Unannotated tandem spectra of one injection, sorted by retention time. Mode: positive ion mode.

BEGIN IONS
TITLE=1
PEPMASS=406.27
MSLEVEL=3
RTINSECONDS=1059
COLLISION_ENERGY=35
167.115 54
213.113 136
214.795 55
239.375 216
240.200 132
243.221 51
257.283 158
260.216 785
261.151 669
278.202 999
371.204 147
388.510 23
389.352 214
END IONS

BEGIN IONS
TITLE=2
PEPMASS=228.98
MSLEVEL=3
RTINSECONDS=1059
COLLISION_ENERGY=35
201.106 999
217.549 23
END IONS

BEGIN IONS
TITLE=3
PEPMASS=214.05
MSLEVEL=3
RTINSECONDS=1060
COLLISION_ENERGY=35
63.348 96
86.895 39
185.360 139
186.125 999
END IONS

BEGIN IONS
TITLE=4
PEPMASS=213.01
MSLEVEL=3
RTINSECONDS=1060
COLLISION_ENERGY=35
185.090 999
END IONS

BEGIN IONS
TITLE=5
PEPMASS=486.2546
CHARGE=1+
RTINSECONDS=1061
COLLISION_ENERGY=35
183.051 86
211.248 147
212.187 30
213.057 41
223.073 40
225.960 54
240.301 37
241.182 208
258.084 999
259.124 681
276.154 488
321.238 50
339.346 146
356.162 35
373.251 994
383.169 21
399.244 20
428.357 25
441.774 21
450.302 28
451.351 29
468.224 244
469.280 89
END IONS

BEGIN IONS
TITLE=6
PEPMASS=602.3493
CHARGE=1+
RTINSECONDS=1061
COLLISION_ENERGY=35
197.185 169
210.187 119
226.100 156
243.234 232
244.175 999
281.060 135
296.926 178
315.676 127
325.356 165
326.980 208
339.372 196
343.154 203
357.296 139
358.023 186
408.472 131
453.911 167
456.444 193
471.324 475
474.265 191
489.332 183
496.410 115
539.443 200
556.449 202
566.505 127
568.550 101
584.619 925
585.591 480
594.564 579
END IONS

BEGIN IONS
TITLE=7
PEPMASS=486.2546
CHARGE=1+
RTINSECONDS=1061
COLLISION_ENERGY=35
211.149 126
212.199 65
226.217 85
226.927 24
241.224 143
242.047 161
258.265 814
259.191 999
260.127 285
276.074 530
277.068 347
307.383 29
322.178 49
339.343 137
340.377 170
347.223 27
373.331 796
374.351 725
383.124 46
396.811 59
425.401 30
441.122 39
442.438 42
452.263 25
468.899 322
469.859 87
470.509 219
478.568 213
END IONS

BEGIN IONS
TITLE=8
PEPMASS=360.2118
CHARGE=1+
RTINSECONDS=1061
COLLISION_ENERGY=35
147.937 72
148.972 42
185.007 121
186.118 197
213.069 516
214.060 999
248.221 33
294.200 25
312.270 38
343.033 66
344.053 24
352.931 21
END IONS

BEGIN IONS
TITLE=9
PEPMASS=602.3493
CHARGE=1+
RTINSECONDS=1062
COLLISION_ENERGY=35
226.171 155
243.164 216
244.132 702
297.213 243
324.270 160
325.233 341
340.055 197
342.914 414
357.219 214
358.289 276
375.198 773
411.243 298
436.500 283
443.517 230
453.381 734
454.292 999
455.436 284
456.157 342
471.389 826
474.150 250
475.039 150
489.253 322
556.434 250
566.420 253
567.504 370
584.446 895
585.472 983
586.544 164
END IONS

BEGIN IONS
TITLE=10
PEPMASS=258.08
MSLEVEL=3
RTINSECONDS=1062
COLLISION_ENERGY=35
83.069 175
129.001 397
212.063 931
230.323 35
240.175 999
END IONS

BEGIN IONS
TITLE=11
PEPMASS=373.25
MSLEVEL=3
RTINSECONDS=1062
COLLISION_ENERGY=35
226.017 999
258.277 31
259.111 59
276.043 87
355.251 30
356.218 456
END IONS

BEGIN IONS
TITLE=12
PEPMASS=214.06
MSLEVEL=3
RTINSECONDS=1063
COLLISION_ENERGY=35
146.171 56
185.248 125
186.166 999
END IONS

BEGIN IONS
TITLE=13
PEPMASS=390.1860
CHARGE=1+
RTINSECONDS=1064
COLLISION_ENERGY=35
147.960 150
224.974 48
243.014 105
354.139 100
372.121 999
END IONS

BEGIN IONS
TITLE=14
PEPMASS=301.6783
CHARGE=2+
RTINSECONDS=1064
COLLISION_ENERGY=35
132.052 28
228.146 38
270.005 32
275.113 24
278.533 61
283.538 29
284.236 61
292.913 999
375.281 66
453.267 29
454.292 26
471.280 471
END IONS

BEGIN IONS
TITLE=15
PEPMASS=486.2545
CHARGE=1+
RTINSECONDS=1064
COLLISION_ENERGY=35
195.167 25
211.069 94
212.161 34
225.944 40
240.812 337
241.979 75
258.146 862
259.092 999
260.186 232
276.134 580
277.085 166
321.339 75
322.258 36
339.287 116
373.271 779
374.301 699
400.347 28
441.409 60
452.394 37
468.303 182
469.445 213
470.414 179
END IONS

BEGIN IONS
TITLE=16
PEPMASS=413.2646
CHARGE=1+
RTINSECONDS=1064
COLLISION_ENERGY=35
138.086 24
181.854 41
183.224 39
270.940 27
293.217 22
301.299 999
342.418 104
356.938 54
366.906 25
377.072 47
382.983 27
395.341 208
END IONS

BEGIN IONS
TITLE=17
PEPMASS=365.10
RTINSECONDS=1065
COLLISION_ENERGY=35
184.991 55
203.068 195
231.272 36
232.065 68
245.112 39
275.143 35
276.185 22
305.255 999
306.198 22
347.144 753
348.185 85
END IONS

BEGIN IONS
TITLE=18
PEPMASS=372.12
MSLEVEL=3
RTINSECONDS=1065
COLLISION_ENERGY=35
130.104 50
148.004 826
197.088 24
225.044 454
326.046 100
354.089 999
END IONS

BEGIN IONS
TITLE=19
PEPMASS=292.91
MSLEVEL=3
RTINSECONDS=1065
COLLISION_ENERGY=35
252.329 31
261.202 227
270.057 838
275.075 297
278.654 355
279.607 27
284.150 999
END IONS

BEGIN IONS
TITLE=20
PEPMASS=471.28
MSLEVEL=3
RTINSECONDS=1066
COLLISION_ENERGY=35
210.243 43
213.465 28
309.297 24
310.122 67
324.282 74
325.480 33
326.157 28
327.162 69
339.180 23
343.237 61
435.447 179
436.407 315
443.361 138
453.272 930
454.332 999
END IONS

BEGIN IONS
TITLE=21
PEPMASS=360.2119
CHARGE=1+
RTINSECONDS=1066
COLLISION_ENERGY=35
147.962 58
185.159 150
213.018 999
351.254 24
END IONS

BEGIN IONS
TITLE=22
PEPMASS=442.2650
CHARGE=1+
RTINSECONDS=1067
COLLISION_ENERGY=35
213.171 49
230.082 999
END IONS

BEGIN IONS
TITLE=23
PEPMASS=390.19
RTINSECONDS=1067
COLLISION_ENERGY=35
129.986 25
147.981 155
225.047 81
243.094 125
354.112 116
372.146 999
380.748 36
END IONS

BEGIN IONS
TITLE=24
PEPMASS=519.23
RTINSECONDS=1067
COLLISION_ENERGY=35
148.086 30
225.058 419
241.043 323
259.175 835
277.122 935
326.256 51
353.383 56
354.010 999
372.228 320
400.952 76
437.285 23
462.074 57
483.225 420
501.210 446
END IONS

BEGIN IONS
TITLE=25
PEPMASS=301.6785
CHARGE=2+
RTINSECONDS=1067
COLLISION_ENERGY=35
132.063 34
228.142 27
261.078 28
270.062 44
278.598 109
283.968 101
292.935 999
342.280 24
375.205 50
471.271 459
585.374 26
END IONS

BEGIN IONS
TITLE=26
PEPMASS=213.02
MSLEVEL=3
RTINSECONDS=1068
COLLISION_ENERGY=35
185.055 999
END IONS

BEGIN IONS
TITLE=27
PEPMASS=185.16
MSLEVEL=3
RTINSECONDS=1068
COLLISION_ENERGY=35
71.945 55
85.953 999
156.567 131
END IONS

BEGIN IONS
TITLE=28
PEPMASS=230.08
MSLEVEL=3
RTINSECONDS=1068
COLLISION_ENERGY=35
70.022 110
115.759 79
133.006 180
213.034 999
END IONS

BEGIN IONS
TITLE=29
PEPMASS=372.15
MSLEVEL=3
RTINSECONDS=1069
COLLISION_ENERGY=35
129.976 106
147.941 901
225.014 443
326.237 66
340.495 21
354.204 999
END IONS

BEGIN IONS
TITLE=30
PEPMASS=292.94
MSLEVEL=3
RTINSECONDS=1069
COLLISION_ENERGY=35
261.100 225
270.132 832
275.131 217
278.707 184
284.050 999
284.820 46
END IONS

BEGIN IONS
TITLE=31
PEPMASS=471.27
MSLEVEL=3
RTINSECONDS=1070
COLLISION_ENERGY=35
226.183 100
243.677 34
309.333 59
324.930 34
327.066 61
339.108 26
343.203 59
354.243 62
408.422 50
426.291 51
435.436 231
436.284 372
437.417 24
443.531 146
453.274 999
454.287 869
END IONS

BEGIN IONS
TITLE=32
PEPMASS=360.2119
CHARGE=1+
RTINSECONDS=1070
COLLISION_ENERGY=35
148.058 68
185.102 147
213.009 999
END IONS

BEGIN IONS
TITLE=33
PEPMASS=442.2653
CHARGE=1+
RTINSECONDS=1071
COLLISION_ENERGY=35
213.265 21
230.177 999
END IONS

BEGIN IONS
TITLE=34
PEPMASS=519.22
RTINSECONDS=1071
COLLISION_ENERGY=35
148.065 70
197.197 91
224.958 355
241.164 188
243.033 82
259.146 835
277.123 611
326.138 50
354.088 999
372.214 578
421.098 34
445.326 30
465.229 77
483.180 289
501.304 943
END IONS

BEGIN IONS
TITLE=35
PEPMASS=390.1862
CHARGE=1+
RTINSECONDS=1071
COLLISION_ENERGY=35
148.043 150
225.056 60
243.071 102
354.202 90
372.156 999
END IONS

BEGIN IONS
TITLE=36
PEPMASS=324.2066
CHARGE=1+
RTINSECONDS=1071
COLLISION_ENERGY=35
212.079 22
268.168 999
END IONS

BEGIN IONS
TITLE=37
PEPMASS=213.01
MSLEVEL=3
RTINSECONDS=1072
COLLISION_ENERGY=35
185.065 999
END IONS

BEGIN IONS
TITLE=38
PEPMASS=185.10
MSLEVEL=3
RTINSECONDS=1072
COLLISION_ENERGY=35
72.006 86
85.903 999
113.887 21
156.704 162
END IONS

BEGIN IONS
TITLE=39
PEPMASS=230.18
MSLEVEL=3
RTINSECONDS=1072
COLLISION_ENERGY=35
69.971 81
115.937 31
133.026 234
212.170 136
213.053 999
END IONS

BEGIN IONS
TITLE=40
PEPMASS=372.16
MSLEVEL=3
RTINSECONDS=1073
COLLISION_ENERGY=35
129.770 164
133.437 120
147.980 999
225.000 587
353.938 769
END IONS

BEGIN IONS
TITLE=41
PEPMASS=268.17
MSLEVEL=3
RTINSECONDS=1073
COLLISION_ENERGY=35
212.037 999
252.134 74
END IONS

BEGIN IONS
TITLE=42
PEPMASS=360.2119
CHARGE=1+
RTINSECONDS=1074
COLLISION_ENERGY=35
148.025 78
185.082 169
213.065 999
END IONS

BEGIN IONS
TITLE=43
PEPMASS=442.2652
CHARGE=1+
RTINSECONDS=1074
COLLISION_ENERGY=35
230.149 999
END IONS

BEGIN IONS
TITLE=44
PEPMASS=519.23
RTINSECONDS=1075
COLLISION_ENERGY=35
224.993 136
236.850 33
241.037 212
259.159 585
277.160 723
326.316 125
341.956 74
354.107 999
372.106 348
389.400 33
398.759 156
401.019 93
455.117 135
483.281 239
501.385 390
END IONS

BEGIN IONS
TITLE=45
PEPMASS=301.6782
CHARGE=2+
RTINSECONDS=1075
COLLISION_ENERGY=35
131.995 37
228.409 21
261.089 29
270.082 69
275.254 20
278.637 94
284.089 69
292.952 999
375.186 57
471.287 423
472.355 22
END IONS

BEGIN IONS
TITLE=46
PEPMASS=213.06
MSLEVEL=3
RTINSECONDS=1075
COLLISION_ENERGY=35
185.075 999
END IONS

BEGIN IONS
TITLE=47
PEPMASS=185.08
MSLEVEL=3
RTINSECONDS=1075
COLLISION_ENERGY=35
71.984 102
86.027 999
100.164 31
END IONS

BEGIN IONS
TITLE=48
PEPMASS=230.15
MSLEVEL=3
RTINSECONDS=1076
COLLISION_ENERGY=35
69.965 62
115.941 44
132.994 248
195.061 22
212.060 89
213.051 999
END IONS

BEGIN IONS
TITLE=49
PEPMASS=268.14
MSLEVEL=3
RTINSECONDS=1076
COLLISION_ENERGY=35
212.058 999
252.152 62
END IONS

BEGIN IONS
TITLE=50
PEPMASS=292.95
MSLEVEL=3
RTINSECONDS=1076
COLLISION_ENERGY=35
261.313 401
270.032 496
275.151 174
275.873 26
278.684 312
284.011 999
END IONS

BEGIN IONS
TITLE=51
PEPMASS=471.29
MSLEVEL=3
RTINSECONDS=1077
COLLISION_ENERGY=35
291.118 90
309.132 24
324.258 58
325.079 58
327.299 106
338.307 87
343.085 37
363.895 27
425.035 22
426.331 31
435.237 525
436.402 278
443.249 128
453.301 999
454.370 709
END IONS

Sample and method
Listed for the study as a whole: food metagenome, blank sample
Instrument: LTQ-FT (Thermo Fisher Scientific)
This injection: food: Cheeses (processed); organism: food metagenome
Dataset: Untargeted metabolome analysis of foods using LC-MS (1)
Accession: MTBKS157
